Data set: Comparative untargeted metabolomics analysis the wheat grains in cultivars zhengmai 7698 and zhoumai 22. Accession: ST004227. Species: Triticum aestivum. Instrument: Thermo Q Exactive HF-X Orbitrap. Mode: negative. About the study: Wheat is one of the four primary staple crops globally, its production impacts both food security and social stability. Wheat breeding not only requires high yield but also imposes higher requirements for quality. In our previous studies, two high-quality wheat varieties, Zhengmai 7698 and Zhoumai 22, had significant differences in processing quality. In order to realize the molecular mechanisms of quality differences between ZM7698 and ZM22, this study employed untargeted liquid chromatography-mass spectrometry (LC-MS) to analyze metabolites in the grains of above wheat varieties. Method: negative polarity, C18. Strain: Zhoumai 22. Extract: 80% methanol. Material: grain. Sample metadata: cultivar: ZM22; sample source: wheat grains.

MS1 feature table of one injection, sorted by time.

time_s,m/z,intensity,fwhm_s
294,331.115,1.7e6,6
294,160.976,1.5e6,25
295,363.091,9.1e6,5
295,242.943,2.4e6,61
295,225.040,2.1e6,5
295,317.086,1.9e6,5
295,122.024,1.8e6,18
295,411.060,1.5e6,5
295,144.991,3.0e6,39
296,343.104,1.8e6,8
296,222.077,1.6e6,17
297,335.135,3.5e6,5
297,117.055,2.1e6,10
297,165.055,2.9e6,5
297,139.003,1.4e6,5
298,282.990,3.5e6,5
298,373.115,3.2e6,17
298,367.125,6.5e6,5
298,225.088,2.9e6,5
298,327.112,2.5e6,7
298,352.089,2.2e6,4
299,331.104,4.7e6,5
299,245.114,1.7e6,5
299,337.114,1.4e6,9
300,491.141,3.9e6,8
300,395.065,3.6e6,4
300,769.241,3.3e6,8
300,294.030,2.9e6,9
300,351.131,1.4e6,11
300,396.127,1.3e6,5
300,198.077,1.3e6,11
301,329.088,3.8e6,5
301,521.151,2.9e6,8
301,167.034,2.5e6,9
301,431.156,1.9e6,5
301,218.093,1.7e6,7
301,147.044,1.4e6,10
301,300.047,1.3e6,8
301,300.110,7.8e6,5
301,343.116,7.5e6,4
301,494.141,2.7e6,4
301,365.098,2.2e6,5
301,389.122,2.1e6,5
301,322.092,1.7e6,5
301,326.125,1.4e6,7
301,120.995,1.3e6,7
302,385.083,5.6e6,5
302,441.162,2.2e6,14
302,479.177,1.4e6,5
302,419.168,1.3e6,4
302,196.061,3.7e6,11
302,407.064,1.6e6,5
303,382.101,4.9e6,4
303,448.144,4.9e6,5
303,357.090,1.8e6,5
304,629.170,2.2e6,5
304,335.077,1.5e6,14
304,146.081,8.9e6,8
304,666.190,7.6e6,7
304,459.197,3.9e6,4
304,523.293,3.3e6,5
304,354.078,3.0e6,8
304,403.125,2.8e6,7
304,276.062,2.5e6,8
304,240.085,2.1e6,8
304,169.009,1.8e6,8
304,398.109,1.7e6,5
304,302.056,1.6e6,9
304,308.073,1.5e6,8
304,437.215,1.3e6,4
304,675.176,1.3e6,8
305,359.066,4.9e6,8
305,472.146,4.4e6,4
305,153.019,6.2e6,11
305,366.106,4.5e6,5
305,109.028,1.3e6,10
306,184.061,5.4e6,8
306,347.096,3.4e6,8
306,212.056,2.1e6,14
306,139.003,1.7e6,11
306,681.226,1.6e6,5
307,381.141,8.1e6,7
307,353.099,3.8e6,5
307,493.064,3.0e6,5
307,535.167,2.8e6,5
307,202.108,1.6e6,8
307,150.031,1.5e6,5
307,449.128,1.4e6,6
307,144.045,8.6e6,7
307,134.060,4.1e6,6
307,651.215,4.1e6,12
307,274.033,4.0e6,5
307,197.045,3.7e6,7
307,379.161,3.0e6,14
307,637.199,1.8e6,5
307,296.015,1.7e6,5
307,483.154,1.3e6,12
307,162.055,1.3e6,10
308,537.309,9.5e6,5
308,233.103,5.4e6,10
308,211.061,5.1e6,7
308,289.131,3.3e6,5
308,381.215,3.0e6,5
308,279.135,1.9e6,5
308,291.146,1.8e6,5
308,195.030,1.6e6,7
308,490.158,1.5e6,8
308,217.119,1.4e6,8
308,179.038,1.3e6,4
308,379.125,4.9e6,10
308,232.083,4.0e6,7
308,187.061,2.4e6,15
308,248.960,2.0e6,24
308,258.098,1.8e6,9
308,254.065,1.4e6,9
309,241.072,7.2e6,6
309,311.081,5.3e6,8
309,507.172,4.4e6,6
309,621.204,3.8e6,9
309,289.120,2.2e6,10
309,323.098,2.1e6,15
309,716.323,1.6e6,5
309,289.072,1.5e6,5
310,488.141,8.1e6,5
310,321.156,3.0e6,7
310,319.141,2.9e6,6
310,307.130,2.3e6,7
310,640.112,2.1e6,4
310,487.146,1.8e6,11
310,361.114,1.4e6,7
310,134.024,5.8e6,5
310,474.120,3.4e6,5
310,526.118,1.8e6,5
310,463.182,1.4e6,11
311,227.140,4.5e6,9
311,801.247,3.1e6,6
311,134.046,2.8e6,5
311,201.124,1.6e6,7
311,352.104,1.6e6,8
311,371.135,1.6e6,9
311,411.151,1.3e6,8
311,477.108,1.3e6,9
311,475.146,3.7e6,8
311,423.092,2.0e6,9
311,149.024,1.8e6,15
311,463.128,1.6e6,10
311,342.087,1.5e6,3
311,382.075,1.5e6,4
311,291.099,1.3e6,6
312,360.093,8.2e6,6
312,210.040,5.3e6,5
312,457.172,4.4e6,5
312,472.103,3.7e6,5
312,597.220,3.3e6,8
312,730.209,3.1e6,5
312,203.056,3.1e6,7
312,725.194,3.0e6,11
312,409.077,2.9e6,9
312,259.130,2.2e6,8
312,283.050,2.0e6,8
312,136.039,1.7e6,9
312,247.119,1.3e6,6
313,351.120,6.8e6,11
313,187.108,3.3e6,8
313,293.052,2.8e6,8
313,451.086,1.7e6,9
313,287.035,1.6e6,8
313,407.045,1.5e6,9
313,565.129,1.5e6,5
313,209.045,1.3e6,11
313,217.108,8.0e6,12
313,339.057,6.9e6,8
313,293.124,5.1e6,6
313,335.172,4.5e6,5
313,333.041,4.3e6,7
313,459.188,2.6e6,5
313,392.150,2.5e6,5
313,473.106,2.2e6,5
313,261.134,2.1e6,16
313,259.119,1.7e6,23
313,609.146,1.7e6,9
313,196.025,1.6e6,5
313,711.262,1.6e6,5
313,723.213,1.4e6,4
314,305.161,6.3e6,9
314,261.041,5.7e6,6
314,451.137,5.1e6,5
314,357.119,4.2e6,7
314,469.096,3.6e6,5
314,491.124,3.4e6,5
314,199.061,3.4e6,5
314,565.193,3.1e6,5
314,381.081,2.9e6,8
314,557.209,2.9e6,11
314,227.103,2.8e6,5
314,665.157,2.8e6,4
314,381.177,2.6e6,12
314,189.076,2.5e6,17
314,549.255,2.4e6,5
314,595.261,2.1e6,5
314,177.055,1.9e6,20
314,229.155,1.9e6,10
314,263.039,1.9e6,6
314,249.019,1.8e6,19
314,539.165,1.8e6,3
314,721.219,1.8e6,6
314,186.055,1.7e6,4
314,207.066,1.7e6,6
314,327.109,1.6e6,6
314,337.151,1.5e6,9
314,217.013,1.4e6,8
314,139.002,1.3e6,3
314,409.136,1.3e6,5
314,534.147,8.9e6,5
314,171.011,5.6e6,5
314,181.050,4.5e6,8
314,130.065,4.1e6,5
314,285.146,4.0e6,5
314,249.088,3.9e6,5
314,204.080,3.6e6,4
314,881.299,2.9e6,3
314,159.092,2.7e6,5
314,134.036,2.3e6,13
314,527.154,2.1e6,5
314,255.087,2.0e6,5
314,485.092,1.9e6,7
314,649.209,1.9e6,3
314,157.076,1.6e6,5
314,709.224,1.5e6,6
314,679.210,1.5e6,6
315,695.268,5.0e6,4
315,549.183,3.4e6,6
315,583.204,2.7e6,5
315,503.141,2.7e6,6
315,381.095,2.2e6,5
315,605.272,1.6e6,3
315,453.161,1.4e6,9
315,321.101,1.4e6,11
315,340.061,1.3e6,7
315,445.135,9.0e6,5
315,423.151,8.8e6,6
315,447.187,7.2e6,6
315,243.051,6.2e6,6
315,175.060,4.5e6,7
315,219.123,3.5e6,8
315,499.145,2.1e6,8
315,431.121,1.7e6,9
315,162.031,1.6e6,9
315,221.093,1.4e6,4
315,617.195,1.4e6,3
315,333.192,1.4e6,12
315,421.172,1.3e6,8
316,559.167,8.8e6,5
316,144.066,5.2e6,5
316,467.159,3.7e6,9
316,465.144,2.6e6,12
316,345.117,2.5e6,5
316,419.156,2.0e6,7
316,251.093,1.8e6,6
316,669.262,1.8e6,5
316,249.040,1.6e6,5
316,524.199,1.6e6,5
316,451.256,1.5e6,4
316,315.145,1.4e6,4
316,265.036,1.4e6,5
316,463.092,1.4e6,6
316,433.173,1.4e6,8
317,547.167,8.0e6,8
317,491.178,7.8e6,5
317,449.145,3.2e6,6
317,585.183,2.8e6,5
317,305.070,2.2e6,5
317,224.054,1.3e6,6
317,525.161,6.3e6,5
317,452.220,6.1e6,5
317,301.130,2.6e6,6
317,333.157,1.9e6,6
317,451.219,1.9e6,16
317,157.050,1.9e6,9
317,479.123,1.9e6,6
317,171.066,1.6e6,9
317,190.050,1.5e6,6
317,461.167,1.4e6,10
317,495.151,1.3e6,4
318,293.101,5.9e6,5
318,449.203,3.5e6,16
318,557.149,3.1e6,5
318,789.213,3.0e6,5
318,591.266,2.8e6,6
318,400.124,2.7e6,5
318,123.008,2.2e6,8
318,755.181,2.1e6,5
318,482.230,1.9e6,4
318,459.112,1.7e6,6
318,190.054,1.7e6,4
318,635.255,1.6e6,4
318,167.031,1.5e6,3
318,222.983,1.5e6,19
318,514.183,1.4e6,6
318,163.001,1.3e6,9
318,857.201,1.3e6,4
318,246.098,1.3e6,4
318,265.072,5.6e6,9
318,303.146,5.5e6,5
318,325.094,5.1e6,10
318,289.166,3.8e6,13
318,477.161,2.5e6,5
318,182.045,2.4e6,5
318,162.982,2.3e6,19
318,158.986,2.0e6,40
318,399.166,2.0e6,6
318,123.031,1.9e6,4
318,250.033,1.7e6,4
318,403.125,1.7e6,7
318,166.995,1.5e6,15
318,909.265,1.5e6,4
319,567.172,7.3e6,5
319,355.104,6.6e6,5
319,165.055,2.4e6,6
319,621.100,1.8e6,4
319,199.002,1.6e6,36
319,443.099,1.5e6,5
319,177.091,1.3e6,5
319,1127.288,1.3e6,2
319,423.091,1.3e6,4
319,225.113,1.3e6,5
320,485.203,6.7e6,5
320,387.166,5.3e6,6
320,503.179,4.4e6,6
320,117.055,3.4e6,5
320,585.122,3.0e6,5
320,167.034,2.5e6,11
320,739.211,2.2e6,2
320,207.102,2.1e6,8
320,118.991,1.7e6,18
320,337.091,1.6e6,5
320,369.121,1.4e6,13
320,529.192,1.3e6,3
320,1149.271,1.3e6,2
320,152.011,1.3e6,5
320,232.082,9.1e6,5
320,435.091,5.7e6,5
320,244.028,5.1e6,5
320,713.173,4.6e6,5
320,699.116,4.3e6,5
320,277.123,3.6e6,5
320,495.118,2.6e6,8
320,456.180,2.5e6,7
320,633.205,2.5e6,6
320,661.139,1.9e6,4
320,481.096,1.9e6,6
320,691.150,1.8e6,5
320,697.235,1.5e6,8
320,743.278,1.5e6,6
320,201.076,1.5e6,13
321,389.182,8.6e6,8
321,364.161,6.5e6,5
321,239.056,4.5e6,5
321,591.194,3.9e6,5
321,254.065,2.9e6,5
321,887.284,2.5e6,6
321,285.135,1.9e6,11
321,507.151,1.7e6,7
321,232.119,1.6e6,4
321,837.185,1.5e6,5
321,151.076,1.4e6,6
321,275.104,1.4e6,5
321,353.067,1.3e6,6
321,639.192,1.3e6,6
321,1017.250,1.3e6,3
321,443.120,8.4e6,5
321,161.081,3.6e6,5
321,395.063,2.8e6,5
321,300.109,2.3e6,4
321,707.257,1.8e6,5
321,120.990,1.7e6,46
321,425.089,1.4e6,5
321,657.166,1.4e6,4
321,402.087,1.4e6,3
322,477.104,6.6e6,5
322,857.273,5.1e6,5
322,253.108,4.8e6,6
322,195.066,4.6e6,6
322,148.076,4.4e6,5
322,259.130,3.6e6,6
322,556.195,3.2e6,6
322,466.235,3.1e6,5
322,177.019,3.0e6,4
322,211.097,2.3e6,5
322,553.156,2.2e6,6
322,496.246,2.0e6,3
322,196.983,1.9e6,16
322,261.088,1.9e6,6
322,235.004,1.8e6,21
322,565.213,1.4e6,10
322,183.066,9.2e6,5
322,387.130,8.1e6,6
322,545.130,6.0e6,6
322,455.118,4.9e6,5
322,381.141,4.2e6,5
